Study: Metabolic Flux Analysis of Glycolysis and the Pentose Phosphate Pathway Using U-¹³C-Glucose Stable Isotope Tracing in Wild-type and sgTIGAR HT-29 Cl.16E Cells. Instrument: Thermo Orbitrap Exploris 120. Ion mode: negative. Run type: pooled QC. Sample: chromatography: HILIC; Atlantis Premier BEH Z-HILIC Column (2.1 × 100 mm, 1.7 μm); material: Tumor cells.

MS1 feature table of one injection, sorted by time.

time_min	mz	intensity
2.20	912.314	1.1e5
2.20	623.171	1.0e5
2.20	787.176	9.8e4
2.20	867.265	9.7e4
2.20	678.154	9.1e4
2.20	820.213	8.6e4
2.20	738.209	8.4e4
2.20	737.210	7.9e4
2.20	491.094	7.2e4
2.20	810.230	6.1e4
2.20	928.288	5.9e4
2.20	988.299	5.8e4
2.20	972.324	5.6e4
2.20	901.216	5.6e4
2.20	703.259	5.5e4
2.20	504.263	5.4e4
2.20	974.236	5.3e4
2.20	908.207	5.2e4
2.20	719.236	4.9e4
2.20	865.216	4.9e4
2.20	925.272	4.9e4
2.20	639.145	4.5e4
2.20	817.213	4.3e4
2.20	924.270	4.2e4
2.20	790.150	4.0e4
2.20	783.212	3.9e4
2.20	712.155	3.6e4
2.20	414.115	3.5e4
2.20	826.202	3.4e4
2.20	886.215	3.2e4
2.20	763.131	3.2e4
2.20	870.240	3.1e4
2.20	899.215	3.1e4
2.20	839.205	3.0e4
2.20	765.246	2.9e4
2.20	614.120	2.9e4
2.21	680.205	1.3e5
2.21	614.179	1.3e5
2.21	905.237	1.1e5
2.21	518.113	1.0e5
2.21	800.177	8.1e4
2.21	1010.294	6.9e4
2.21	596.152	6.7e4
2.21	436.110	6.7e4
2.21	660.188	6.0e4
2.21	532.176	5.9e4
2.21	578.185	4.9e4
2.21	422.045	4.8e4
2.21	847.249	4.6e4
2.21	528.093	4.5e4
2.21	676.162	4.5e4
2.22	784.202	2.0e5
2.22	718.173	1.7e5
2.22	600.116	1.2e5
2.22	509.121	9.9e4
2.22	494.146	5.4e4
2.22	903.216	4.1e4
2.22	527.094	3.5e4
2.22	699.155	3.2e4
2.22	781.158	3.1e4
2.22	947.220	2.9e4
2.22	613.116	8.5e4
2.22	866.206	6.8e4
2.22	616.090	4.9e4
2.22	869.179	4.9e4
2.22	882.182	4.0e4
2.22	758.165	3.3e4
2.22	610.097	3.3e4
2.22	658.153	3.1e4
2.22	762.152	3.0e4
2.22	685.094	3.0e4
2.22	765.181	2.9e4
2.23	597.141	2.6e5
2.23	591.124	6.6e4
2.23	695.119	5.8e4
2.23	555.130	4.6e4
2.23	844.212	3.8e4
2.23	948.209	3.7e4
2.23	655.100	3.2e4
2.23	698.093	3.1e4
2.24	679.144	1.2e5
2.24	470.089	4.3e4
2.24	637.133	3.6e4
2.24	764.122	3.2e4
2.24	719.133	2.9e4
2.24	571.105	2.8e4
2.25	492.083	1.4e5
2.25	410.081	1.3e5
2.25	761.146	6.2e4
2.25	495.058	5.2e4
2.25	552.092	4.8e4
2.25	656.087	4.4e4
2.25	404.064	4.4e4
2.25	568.069	4.2e4
2.25	486.065	4.0e4
2.25	755.130	3.7e4
2.25	413.055	3.4e4
2.25	508.057	3.2e4
2.25	450.074	2.9e4
2.26	574.086	8.1e4
2.26	577.061	3.4e4
2.29	481.154	9.8e4
2.29	563.158	8.6e4
2.29	645.160	4.1e4
2.29	399.151	4.8e4
2.29	716.233	4.1e4
2.29	412.105	3.7e4
2.30	552.228	8.9e4
2.30	634.231	8.0e4
2.30	650.205	2.8e4
2.31	470.225	5.9e4
2.31	705.304	4.3e4
2.31	787.307	3.1e4
2.32	449.194	1.5e5
2.32	496.249	1.3e5
2.32	616.221	1.2e5
2.32	534.217	9.8e4
2.32	448.196	9.5e4
2.32	414.246	8.7e4
2.32	589.317	8.0e4
2.32	731.329	6.6e4
2.32	687.295	6.2e4
2.32	463.144	4.9e4
2.32	766.279	4.7e4
2.32	906.399	3.7e4
2.32	695.207	3.6e4
2.32	619.195	3.1e4
2.32	683.278	3.0e4
2.32	460.124	3.0e4
2.32	630.125	3.0e4
2.33	436.240	2.4e5
2.33	671.320	1.4e5
2.33	753.323	1.3e5
2.33	425.175	1.2e5
2.33	578.252	1.0e5
2.33	441.153	9.8e4
2.33	594.229	9.4e4
2.33	512.226	9.4e4
2.33	532.148	8.9e4
2.33	660.255	8.1e4
2.33	698.224	7.9e4
2.33	504.263	7.8e4
2.33	545.147	7.8e4
2.33	531.198	6.5e4
2.33	747.305	6.5e4
2.33	769.297	6.2e4
2.33	450.145	5.6e4
2.33	612.203	5.5e4
2.33	530.200	5.4e4
2.33	603.221	5.3e4
2.33	430.223	5.3e4
2.33	649.325	5.2e4
2.33	685.224	5.1e4
2.33	665.302	4.6e4
2.33	765.282	3.9e4
2.33	824.396	3.9e4
2.33	813.331	3.9e4
2.33	684.278	3.8e4
2.33	851.301	3.6e4
2.33	694.209	3.6e4
2.33	605.291	2.9e4
2.34	682.249	1.8e5
2.34	507.178	7.4e4
2.34	676.231	7.2e4
2.34	835.325	6.8e4
2.34	780.226	5.4e4
2.34	613.203	5.3e4
2.34	614.151	5.1e4
2.34	505.129	4.5e4
2.34	829.307	4.3e4
2.34	423.125	4.0e4
2.34	640.238	3.6e4
2.34	548.122	3.5e4
2.34	848.280	3.2e4
2.34	767.226	2.9e4
2.34	611.176	1.3e5
2.34	764.252	7.0e4
2.34	627.150	5.3e4
2.34	758.234	4.3e4
2.34	487.162	4.0e4
2.34	917.327	3.0e4
2.34	846.251	2.9e4
2.35	523.156	6.4e4
2.35	589.182	5.4e4
2.35	693.179	5.1e4
2.35	605.158	5.0e4
2.35	569.165	3.7e4
2.35	461.074	3.7e4
2.35	742.259	3.5e4
2.35	709.153	3.0e4
2.36	687.162	2.9e4
2.37	458.100	1.2e5
2.38	540.103	6.4e4
2.38	622.106	3.7e4
2.38	534.085	3.7e4
2.41	447.035	3.0e4
2.42	410.987	3.8e4
2.42	469.029	3.3e4
2.44	400.004	5.2e4
2.44	460.025	4.3e4
